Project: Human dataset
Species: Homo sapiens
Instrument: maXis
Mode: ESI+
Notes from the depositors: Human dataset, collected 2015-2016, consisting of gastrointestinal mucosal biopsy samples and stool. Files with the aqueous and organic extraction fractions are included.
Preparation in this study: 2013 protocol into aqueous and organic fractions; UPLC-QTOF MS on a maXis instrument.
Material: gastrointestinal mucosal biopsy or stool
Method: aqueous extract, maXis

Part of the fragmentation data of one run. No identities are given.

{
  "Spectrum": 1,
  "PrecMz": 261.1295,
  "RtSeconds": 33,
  "mz": [94.941,97.081,103.056,110.977,120.080,131.952,136.064,136.932,137.927,146.094,147.112,148.059,150.073,158.089,169.112,170.915,175.116,176.908,178.944,180.915,181.945,183.038,183.148,184.115,188.929,196.144,197.134,197.949,198.131,226.942,231.907,249.891,250.884,251.890,256.931,261.129],
  "intensity": [49,58,41,53,119,40,44,49,53,41,44,91,53,50,38,39,57,50,41,46,46,51,50,48,52,50,52,41,48,47,43,61,75,59,41,999]
}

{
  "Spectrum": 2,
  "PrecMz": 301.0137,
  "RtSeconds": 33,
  "mz": [45.026,98.075,107.060,108.067,109.070,120.080,130.067,130.086,141.103,142.054,144.071,159.077,168.058,168.099,169.061,170.070,176.129,178.073,184.076,185.081,185.819,186.090,186.141,186.941,187.091,197.133,204.032,206.028,219.042,221.057,222.058,223.055,224.053,249.988,280.910],
  "intensity": [24,20,112,242,45,30,22,35,33,35,41,52,22,23,50,46,24,22,35,459,22,999,20,29,95,20,170,136,121,702,117,189,27,22,21]
}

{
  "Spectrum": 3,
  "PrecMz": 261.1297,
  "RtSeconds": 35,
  "mz": [109.086,109.900,110.073,113.098,120.078,128.018,128.042,129.102,134.100,136.061,137.056,137.107,141.066,142.947,147.042,148.063,153.029,158.089,161.100,164.019,170.913,172.959,174.080,186.081,188.920,197.144,198.105,205.150,206.911,208.110,208.857,223.107,240.140,253.919,256.129,261.129],
  "intensity": [35,50,40,48,40,52,42,38,38,101,50,39,44,35,51,41,35,42,41,36,45,40,38,42,41,36,47,37,50,38,45,43,39,36,38,999]
}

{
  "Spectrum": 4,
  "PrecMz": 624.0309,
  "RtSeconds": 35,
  "mz": [393.968,455.985,475.993,477.988,540.004,558.013,622.029,624.031],
  "intensity": [29,23,26,46,111,33,999,23]
}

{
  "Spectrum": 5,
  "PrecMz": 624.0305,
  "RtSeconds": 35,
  "mz": [393.969,413.975,455.986,475.991,477.987,540.004,558.014,622.029,624.033],
  "intensity": [32,22,26,28,46,129,40,999,20]
}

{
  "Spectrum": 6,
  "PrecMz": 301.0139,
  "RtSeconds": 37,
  "mz": [102.092,107.060,108.068,130.063,130.087,146.072,158.069,159.079,160.080,168.056,169.063,170.071,184.072,185.081,186.089,187.092,188.094,204.032,205.031,206.026,219.039,220.045,221.058,222.060,222.159,223.054,224.062],
  "intensity": [29,240,364,22,31,44,22,83,25,36,70,56,26,688,999,108,21,263,31,71,79,26,787,90,20,202,27]
}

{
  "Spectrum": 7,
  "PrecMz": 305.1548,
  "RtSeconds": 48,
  "mz": [103.054,103.097,110.096,118.061,121.013,121.102,123.904,127.865,133.105,140.013,142.035,144.006,151.129,153.908,160.008,161.042,162.025,167.003,173.087,173.912,179.050,181.059,185.083,186.089,187.121,188.066,189.858,190.067,205.099,222.064,223.057,224.059,245.889,290.878,297.064,305.156],
  "intensity": [70,65,65,68,73,69,75,62,72,69,88,61,74,72,60,71,62,88,66,67,88,60,85,102,64,61,62,59,67,62,178,74,96,65,59,999]
}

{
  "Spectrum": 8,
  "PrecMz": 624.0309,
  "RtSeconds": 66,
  "mz": [393.970,455.986,475.992,477.987,540.004,558.014,622.029,624.032],
  "intensity": [26,23,29,47,116,39,999,20]
}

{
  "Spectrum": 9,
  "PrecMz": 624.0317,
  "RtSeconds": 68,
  "mz": [393.969,455.985,475.992,477.988,540.005,558.015,622.029,624.032],
  "intensity": [34,22,30,48,115,42,999,24]
}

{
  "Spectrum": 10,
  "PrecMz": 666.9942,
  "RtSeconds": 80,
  "mz": [147.064,152.079,173.095,184.987,189.927,192.947,215.913,217.021,247.080,269.086,288.993,292.922,293.096,307.947,335.028,341.370,363.784,378.013,393.966,435.721,455.987,458.079,477.985,501.037,521.908,540.002,558.016,558.103,559.800,563.602,564.423,621.876,622.025,622.120,623.028,624.031],
  "intensity": [24,23,25,30,22,21,26,23,24,23,23,21,24,22,21,26,23,23,28,21,32,22,29,22,22,135,34,21,25,21,25,25,999,34,167,45]
}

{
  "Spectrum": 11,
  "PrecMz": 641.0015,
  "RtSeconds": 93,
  "mz": [120.974,161.064,189.081,244.957,261.176,290.932,316.938,316.991,319.999,328.853,341.175,350.238,350.978,366.325,366.877,394.186,409.989,432.981,434.813,434.867,453.983,464.800,475.983,477.989,483.105,495.995,496.947,536.035,540.007,564.683,576.186,582.007,601.713,602.020,603.024,627.306],
  "intensity": [87,133,118,105,102,122,89,133,105,87,107,127,90,90,115,98,105,87,118,89,89,94,102,96,94,92,94,98,146,102,107,137,102,999,417,103]
}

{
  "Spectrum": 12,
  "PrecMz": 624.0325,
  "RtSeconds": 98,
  "mz": [393.968,455.985,475.991,477.988,540.004,558.014,622.029],
  "intensity": [29,24,30,46,111,39,999]
}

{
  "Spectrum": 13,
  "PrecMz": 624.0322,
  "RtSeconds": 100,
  "mz": [393.969,413.975,415.970,455.985,475.992,477.988,540.005,558.015,622.029,624.031],
  "intensity": [35,21,20,23,30,46,119,40,999,20]
}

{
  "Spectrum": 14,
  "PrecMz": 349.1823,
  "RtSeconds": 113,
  "mz": [103.948,119.088,136.058,141.097,152.084,154.946,158.096,159.076,170.988,178.976,185.009,185.169,187.968,193.939,195.032,199.055,209.095,211.150,213.034,223.084,229.182,229.919,234.840,248.874,256.081,267.986,273.165,276.979,279.080,280.104,291.346,301.897,303.187,324.900,327.992,349.183],
  "intensity": [61,64,137,59,84,57,63,61,88,57,65,65,74,81,70,63,84,58,75,65,64,74,64,74,65,70,79,68,64,75,58,74,63,64,65,999]
}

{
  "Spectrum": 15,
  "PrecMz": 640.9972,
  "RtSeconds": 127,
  "mz": [136.057,186.961,216.872,227.014,233.065,277.913,285.950,330.008,331.950,338.998,344.145,360.180,361.351,410.807,411.226,433.670,436.984,455.988,456.069,458.075,461.413,476.795,478.967,499.912,518.005,538.036,540.006,540.989,550.061,562.020,580.269,582.012,602.017,603.018,617.996,631.005],
  "intensity": [144,101,105,105,92,89,112,96,94,117,100,91,121,96,89,101,123,139,96,100,85,85,89,107,94,96,164,108,119,92,87,240,999,124,105,96]
}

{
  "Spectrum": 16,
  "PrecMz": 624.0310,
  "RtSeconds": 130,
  "mz": [393.969,455.985,475.991,477.988,540.005,558.014,622.029,624.031],
  "intensity": [30,27,28,53,116,35,999,22]
}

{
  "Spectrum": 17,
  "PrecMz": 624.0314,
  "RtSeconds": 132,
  "mz": [393.969,413.975,415.971,455.986,475.991,477.988,540.004,558.015,622.029,624.032],
  "intensity": [31,26,21,30,32,52,137,40,999,21]
}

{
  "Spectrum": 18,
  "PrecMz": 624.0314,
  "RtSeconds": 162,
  "mz": [393.969,415.970,455.985,475.992,477.987,540.004,558.014,622.029],
  "intensity": [32,20,20,25,50,116,35,999]
}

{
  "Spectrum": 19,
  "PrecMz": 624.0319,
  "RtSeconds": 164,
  "mz": [393.969,455.985,475.991,477.987,540.004,541.006,558.014,622.029,624.032],
  "intensity": [31,22,30,47,118,20,39,999,22]
}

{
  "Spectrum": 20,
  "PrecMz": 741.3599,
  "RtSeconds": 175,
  "mz": [136.065,159.112,161.091,167.092,171.077,185.058,186.084,187.107,189.087,191.099,200.106,228.095,242.148,252.136,256.127,260.159,268.047,270.143,271.142,301.118,312.156,329.143,339.169,357.167,357.181,361.173,374.162,375.200,386.165,396.145,412.144,429.184,576.316,622.019,638.302,661.341],
  "intensity": [146,455,999,145,164,135,170,152,387,145,164,159,150,249,235,137,137,565,341,146,163,215,173,177,143,229,231,141,166,161,193,145,148,341,141,141]
}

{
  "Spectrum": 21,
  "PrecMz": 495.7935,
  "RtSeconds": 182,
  "mz": [129.101,143.080,161.092,173.128,183.116,185.090,186.095,187.144,189.086,199.180,200.179,201.123,203.100,215.136,216.138,226.118,227.171,228.100,243.143,244.126,254.111,257.145,261.153,262.156,272.122,286.137,329.145,337.152,355.160,356.170,357.209,373.121,373.163,374.239,468.248,475.283],
  "intensity": [455,132,170,219,118,348,119,207,378,999,131,231,204,149,128,311,144,141,118,285,230,131,430,159,248,220,159,224,304,127,117,122,500,119,135,120]
}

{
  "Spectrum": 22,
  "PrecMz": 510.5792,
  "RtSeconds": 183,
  "mz": [105.958,110.071,116.069,129.066,129.102,136.075,147.110,158.093,164.119,173.092,175.118,176.118,181.110,209.102,210.100,226.116,227.104,231.042,231.181,243.137,248.110,266.123,272.093,286.151,304.122,304.161,337.189,371.192,394.187,395.161,417.242,418.232,471.246,488.286,489.281,493.245],
  "intensity": [191,612,247,543,358,999,215,294,264,233,536,196,233,372,225,245,242,208,206,257,262,208,193,291,230,306,296,260,203,215,394,252,252,399,353,250]
}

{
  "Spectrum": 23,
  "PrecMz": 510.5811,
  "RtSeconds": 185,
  "mz": [101.070,102.053,110.071,120.080,129.062,129.100,136.075,155.079,155.095,158.089,173.089,175.121,181.108,192.081,201.086,209.101,215.141,221.100,223.152,226.124,227.100,237.087,245.134,251.143,266.125,269.121,287.132,294.123,304.160,337.192,365.189,401.214,417.242,488.280,493.247,505.206],
  "intensity": [221,238,662,217,210,236,999,326,212,398,289,391,326,210,288,273,182,195,184,188,217,181,203,190,400,195,216,264,463,319,315,199,433,540,376,199]
}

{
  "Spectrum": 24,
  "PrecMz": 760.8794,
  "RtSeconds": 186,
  "mz": [141.105,159.100,169.098,189.084,213.085,240.135,241.080,259.091,266.154,324.116,337.185,342.127,343.138,347.188,360.141,408.223,413.166,426.229,431.177,444.239,445.255,479.260,539.996,541.283,545.800,599.254,612.337,613.343,675.959,677.963,695.970,696.966,718.991,721.954,739.959,742.775],
  "intensity": [296,174,582,150,165,480,155,193,127,331,155,999,190,128,241,150,426,269,174,220,193,128,127,147,149,168,377,163,138,302,192,144,157,161,176,122]
}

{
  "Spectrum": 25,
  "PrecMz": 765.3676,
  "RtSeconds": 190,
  "mz": [110.071,136.077,157.096,175.119,181.107,209.101,248.114,249.133,258.108,266.123,286.171,287.131,337.164,337.196,338.198,365.192,366.195,400.227,408.232,436.226,437.226,488.283,622.291,651.804,652.304,652.808,688.355,688.836,695.970,716.338,721.957,739.962,740.966,745.388,746.381,765.368],
  "intensity": [999,107,149,457,146,370,161,179,123,219,109,140,188,443,114,630,172,164,255,609,225,180,139,261,327,162,138,119,139,120,170,126,113,108,116,797]
}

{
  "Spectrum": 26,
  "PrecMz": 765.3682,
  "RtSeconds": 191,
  "mz": [110.072,157.100,158.091,164.118,166.063,175.118,181.109,209.102,210.105,248.116,249.131,304.160,337.196,365.192,366.196,408.230,436.229,437.235,478.186,488.280,539.998,601.655,602.021,651.804,652.810,687.329,687.824,688.368,695.972,697.435,715.841,716.336,721.948,739.967,745.380,765.366],
  "intensity": [990,228,234,208,314,670,355,865,275,212,219,321,865,888,282,637,462,245,267,468,217,221,353,589,225,230,267,232,221,204,215,219,238,256,457,999]
}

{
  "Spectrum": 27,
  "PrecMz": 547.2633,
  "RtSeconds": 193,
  "mz": [110.070,129.102,132.089,140.078,147.076,155.080,159.075,181.054,183.146,185.089,199.074,199.106,200.110,201.119,209.090,211.141,227.102,229.113,230.114,235.086,258.104,259.983,275.167,286.165,295.177,297.153,298.137,299.134,317.152,325.151,371.173,400.210,409.123,449.218,460.273,493.184],
  "intensity": [189,999,167,175,191,309,185,171,254,191,212,472,214,216,173,214,596,167,228,240,171,173,177,191,203,189,195,171,201,193,183,161,175,179,191,173]
}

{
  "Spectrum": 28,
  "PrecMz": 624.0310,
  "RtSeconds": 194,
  "mz": [393.969,413.975,455.985,475.992,477.989,540.004,558.015,622.028],
  "intensity": [33,22,28,29,49,104,40,999]
}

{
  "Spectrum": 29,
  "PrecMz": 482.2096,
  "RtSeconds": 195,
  "mz": [68.073,110.070,120.079,121.085,129.101,132.081,141.102,147.112,156.077,157.137,169.100,175.088,177.037,177.101,178.036,185.125,187.071,202.033,203.115,204.132,209.097,213.089,231.040,254.141,261.154,262.035,266.160,282.137,283.140,318.172,333.719,395.067,396.222,417.244,418.243,427.241],
  "intensity": [179,320,752,170,829,232,187,341,439,226,322,187,217,483,194,268,192,160,198,175,173,196,241,183,456,181,215,194,243,999,192,170,179,435,175,185]
}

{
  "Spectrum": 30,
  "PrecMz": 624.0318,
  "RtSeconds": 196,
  "mz": [393.970,475.992,477.987,540.005,558.014,622.029,624.032],
  "intensity": [33,30,50,119,39,999,22]
}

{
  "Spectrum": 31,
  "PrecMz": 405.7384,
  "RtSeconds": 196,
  "mz": [97.032,98.959,110.072,120.080,127.088,129.102,132.101,142.085,147.112,155.081,156.077,158.092,166.065,181.093,187.071,187.139,189.094,192.122,198.128,199.107,201.121,208.145,209.099,226.117,227.105,229.153,246.181,266.115,271.207,310.193,311.207,321.145,321.218,327.978,337.151,339.207],
  "intensity": [111,115,175,115,142,666,155,144,153,507,190,128,181,120,112,136,153,150,270,373,130,114,153,999,214,173,150,108,150,137,293,117,109,115,137,142]
}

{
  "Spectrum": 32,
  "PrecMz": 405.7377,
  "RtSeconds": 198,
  "mz": [110.072,120.077,127.082,129.103,130.095,136.073,147.110,155.079,164.991,167.079,173.127,181.099,187.137,191.822,198.123,198.993,199.108,200.114,223.084,226.118,227.103,229.151,230.146,231.124,234.171,238.117,246.182,257.128,258.145,269.126,311.205,312.210,336.707,339.224,355.157,357.206],
  "intensity": [221,170,124,575,124,132,190,999,137,151,124,153,134,127,345,130,738,130,137,893,328,185,132,242,125,168,304,172,125,124,199,160,130,161,130,146]
}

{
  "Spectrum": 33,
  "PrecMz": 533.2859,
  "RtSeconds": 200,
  "mz": [112.092,116.072,120.080,129.102,130.046,136.075,147.110,157.096,159.087,171.112,173.127,175.118,179.048,181.096,195.110,198.089,201.121,213.086,213.124,238.133,258.150,278.111,300.179,309.153,315.172,318.175,353.183,367.230,369.186,384.188,387.423,407.213,430.732,486.216,517.260,527.312],
  "intensity": [112,134,241,202,125,615,334,117,157,127,999,159,182,120,162,145,174,114,120,115,160,132,180,169,135,144,130,115,127,152,117,155,127,140,139,115]
}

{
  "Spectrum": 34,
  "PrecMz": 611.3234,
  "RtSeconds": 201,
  "mz": [110.073,129.064,129.100,147.111,157.061,167.077,171.112,173.129,183.151,199.106,210.159,212.103,227.103,235.098,240.100,242.145,252.136,273.152,306.136,311.208,335.144,339.197,341.029,355.156,361.222,368.148,378.129,430.196,437.000,469.306,472.287,483.297,492.791,497.306,526.724,603.949],
  "intensity": [155,159,322,244,207,159,255,400,178,999,155,215,581,274,294,250,205,231,255,224,170,215,176,187,196,163,163,248,198,300,163,192,172,196,157,157]
}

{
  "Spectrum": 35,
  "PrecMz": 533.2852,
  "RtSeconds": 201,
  "mz": [119.048,120.079,129.100,136.074,137.076,147.113,155.077,159.089,173.127,174.132,199.104,201.121,208.107,209.093,215.087,226.117,227.107,228.132,244.091,245.131,258.146,261.082,268.153,272.128,272.160,278.110,283.143,310.154,318.171,331.674,346.178,357.687,363.887,391.196,457.663,531.337],
  "intensity": [150,348,569,999,146,266,298,181,941,208,170,215,173,175,145,271,156,233,168,205,180,175,155,168,135,181,250,142,220,138,140,133,133,161,146,133]
}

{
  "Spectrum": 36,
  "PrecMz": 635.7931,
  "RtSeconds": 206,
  "mz": [120.081,121.084,129.066,129.100,147.114,155.080,173.126,175.117,187.107,198.089,198.131,208.112,215.115,228.129,235.105,244.164,276.132,304.125,326.172,330.152,335.148,339.159,359.159,371.168,376.199,385.156,417.216,426.214,452.208,459.154,460.713,504.252,519.218,556.804,560.266,578.272],
  "intensity": [999,247,124,174,121,149,125,124,231,158,124,150,121,156,198,124,149,134,164,165,130,158,125,133,125,128,200,122,121,130,170,202,125,155,128,140]
}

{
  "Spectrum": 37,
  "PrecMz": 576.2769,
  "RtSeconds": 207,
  "mz": [120.077,129.103,130.107,132.079,147.114,148.061,156.011,163.055,169.100,185.088,186.121,188.104,189.102,191.051,198.085,199.108,205.094,216.094,217.097,230.058,240.131,245.110,254.167,258.150,262.137,285.025,287.013,318.172,319.104,330.168,358.990,404.192,417.241,494.297,529.245,530.330],
  "intensity": [208,312,157,999,192,139,393,135,137,167,154,219,706,179,143,217,174,174,347,167,135,149,143,164,158,192,179,349,163,139,148,139,265,137,145,158]
}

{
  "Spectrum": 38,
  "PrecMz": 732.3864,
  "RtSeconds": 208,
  "mz": [98.083,110.076,129.101,136.074,143.118,155.082,156.012,156.086,169.134,193.093,197.128,198.156,227.103,234.113,240.790,283.129,287.017,291.133,291.177,296.192,318.144,319.148,354.035,375.201,437.200,438.208,439.214,440.832,460.282,488.002,503.402,536.265,616.297,668.712,730.571,732.388],
  "intensity": [118,147,209,554,106,469,158,119,416,115,542,149,139,110,108,352,159,131,134,112,605,119,130,156,999,292,147,112,127,110,121,118,139,108,116,532]
}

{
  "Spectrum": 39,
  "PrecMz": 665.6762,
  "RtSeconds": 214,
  "mz": [108.046,116.070,129.102,136.075,147.110,155.081,156.010,169.097,173.073,183.097,185.092,199.109,201.071,201.126,212.139,227.103,230.147,285.017,323.172,326.176,361.132,371.138,377.007,381.119,385.146,388.179,415.733,434.198,455.215,486.250,492.769,493.273,622.027,623.033,624.955,662.272],
  "intensity": [215,213,906,191,312,293,285,276,276,221,325,213,281,251,204,574,357,240,319,193,202,330,191,204,264,217,293,206,225,232,210,414,999,244,229,210]
}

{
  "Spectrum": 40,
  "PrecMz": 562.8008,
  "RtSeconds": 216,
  "mz": [104.053,115.089,120.065,127.084,129.102,130.103,136.075,137.079,145.095,155.081,156.085,169.132,172.109,192.102,197.131,221.091,230.149,231.150,237.123,265.122,283.127,290.146,311.206,318.144,322.140,326.173,379.265,393.212,419.191,437.203,438.200,464.275,474.268,490.258,492.277,493.286],
  "intensity": [84,70,104,87,527,90,999,88,72,166,105,191,85,105,114,112,107,78,134,96,122,120,109,306,118,81,70,89,86,213,78,81,117,99,224,94]
}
